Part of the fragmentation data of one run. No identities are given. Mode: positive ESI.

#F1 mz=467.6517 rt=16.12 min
>33% | 135.144; 196.158; 239.062; 259.002; 283.114; 354.984; 421.171; 449.255; 450.249; 451.377

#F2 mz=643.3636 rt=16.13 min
>33% | 473.203; 474.141; 475.158; 599.286
8-33% | 475.652; 476.163; 477.148; 537.175; 556.273; 641.354

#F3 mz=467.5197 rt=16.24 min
>33% | 198.834; 239.074; 259.094; 354.965; 423.079; 451.120
8-33% | 311.082; 409.417; 421.266; 422.245

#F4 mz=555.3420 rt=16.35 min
>33% | 298.299; 371.148
8-33% | 299.266; 385.143; 456.074; 511.283; 536.434; 537.798; 538.249; 539.208

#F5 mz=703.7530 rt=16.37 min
>33% | 419.126; 569.355
8-33% | 263.095; 420.138; 555.233; 570.260
<8% | 285.051; 577.233; 672.992; 685.294

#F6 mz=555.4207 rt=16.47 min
>33% | 298.247; 371.165; 511.222
8-33% | 299.352; 300.216; 313.047; 327.040; 387.069; 537.219; 553.291

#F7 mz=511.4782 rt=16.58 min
>33% | 283.124; 327.121; 342.862; 343.088; 449.166; 465.271; 467.238; 468.206; 493.450; 495.314

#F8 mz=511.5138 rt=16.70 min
>33% | 256.227; 283.148; 327.229; 343.135; 371.148; 405.121; 467.228; 494.321
8-33% | 442.040; 495.130

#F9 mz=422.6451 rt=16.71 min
>33% | 336.237
8-33% | 134.064; 148.103; 322.217; 337.275; 350.245
<8% | 338.264; 351.212; 364.288; 377.333

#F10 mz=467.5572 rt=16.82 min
>33% | 203.186; 283.106; 421.241; 423.261; 451.273
8-33% | 239.087; 259.076; 284.309; 439.935; 449.467

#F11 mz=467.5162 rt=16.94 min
>33% | 239.072; 259.081; 283.124; 421.268; 423.171; 451.048; 451.322
8-33% | 149.110; 217.167; 375.715

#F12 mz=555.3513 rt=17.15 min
>33% | 298.227; 327.143; 387.039; 467.186; 511.210; 537.396; 538.396
8-33% | 282.286; 297.249; 539.493

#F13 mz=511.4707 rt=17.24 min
>33% | 283.098; 324.275; 327.089; 343.097; 371.153; 467.189; 468.229; 493.321; 495.351
8-33% | 256.209

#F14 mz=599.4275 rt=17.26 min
>33% | 511.068; 555.234; 556.308; 581.274; 597.324
8-33% | 331.092; 430.191; 433.239; 537.073; 571.334

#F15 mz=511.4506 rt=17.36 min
>33% | 256.317; 283.162; 303.147; 327.165; 343.073; 467.229; 494.182; 495.286
8-33% | 344.082; 493.297

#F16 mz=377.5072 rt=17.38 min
>33% | 251.182; 293.146
8-33% | 157.044; 183.031; 227.070; 253.145; 283.257; 297.218; 307.273; 311.171

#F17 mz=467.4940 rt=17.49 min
>33% | 239.091; 259.069; 283.145; 311.176; 421.196; 423.259; 449.089; 451.327
8-33% | 355.079; 376.210

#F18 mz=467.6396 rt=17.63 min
>33% | 239.149; 259.099; 283.149; 329.102; 395.281; 400.776; 421.268; 423.108; 451.340; 463.686

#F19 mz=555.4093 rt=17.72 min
>33% | 298.316
8-33% | 297.348; 507.870; 509.422; 511.215; 512.261; 536.541; 537.420; 538.479; 553.231

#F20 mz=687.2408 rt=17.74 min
>33% | 430.031; 430.907; 517.176; 547.388; 599.285; 600.153; 643.290; 685.298
8-33% | 417.041; 625.295

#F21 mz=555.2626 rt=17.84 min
>33% | 298.297
8-33% | 296.111; 299.307; 300.262; 467.172; 511.251; 512.188; 514.026; 539.469; 544.267

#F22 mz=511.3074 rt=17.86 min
>33% | 256.175; 327.156; 465.329; 467.248; 489.190; 491.200; 492.108; 493.292; 495.454; 501.460

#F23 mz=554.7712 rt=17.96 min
>33% | 298.295
8-33% | 282.256; 296.292; 299.304; 300.270; 337.258; 511.291; 512.208; 537.543; 544.231

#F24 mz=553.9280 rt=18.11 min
>33% | 296.213; 298.262
8-33% | 299.308; 300.277; 511.294; 512.013; 531.241; 532.033; 532.890; 536.527

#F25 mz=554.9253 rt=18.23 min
>33% | 298.313; 511.223
8-33% | 275.209; 296.273; 299.301; 300.273; 474.690; 509.365; 536.482; 537.128

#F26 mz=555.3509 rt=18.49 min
>33% | 489.661; 511.199; 541.430
8-33% | 362.861; 449.177; 493.239; 509.313; 538.914; 541.814; 552.660

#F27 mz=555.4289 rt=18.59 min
>33% | 361.850; 362.839; 423.215; 455.261; 511.226; 530.523; 538.213; 541.742; 546.267; 552.712

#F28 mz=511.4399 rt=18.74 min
>33% | 467.109; 476.054; 490.287; 491.461; 492.212; 493.519; 494.753; 496.772; 502.701; 503.392

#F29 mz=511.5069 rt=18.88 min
>33% | 467.222; 489.845; 492.655; 493.246; 494.233; 496.336; 499.867; 501.377; 502.332; 502.711

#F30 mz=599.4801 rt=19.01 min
>33% | 449.208; 497.242; 511.193; 537.207; 550.589; 555.226; 564.522; 569.418; 583.929
8-33% | 580.260

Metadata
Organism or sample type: Fungi
Instrument: amaZon X
Study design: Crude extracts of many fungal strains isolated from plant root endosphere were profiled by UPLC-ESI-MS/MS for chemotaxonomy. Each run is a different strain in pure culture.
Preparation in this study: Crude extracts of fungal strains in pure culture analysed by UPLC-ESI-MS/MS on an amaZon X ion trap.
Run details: method: UPLC-ESI-MS/MS, amaZon X; material: crude extract of pure fungal culture; setting: root endosphere isolate
Title: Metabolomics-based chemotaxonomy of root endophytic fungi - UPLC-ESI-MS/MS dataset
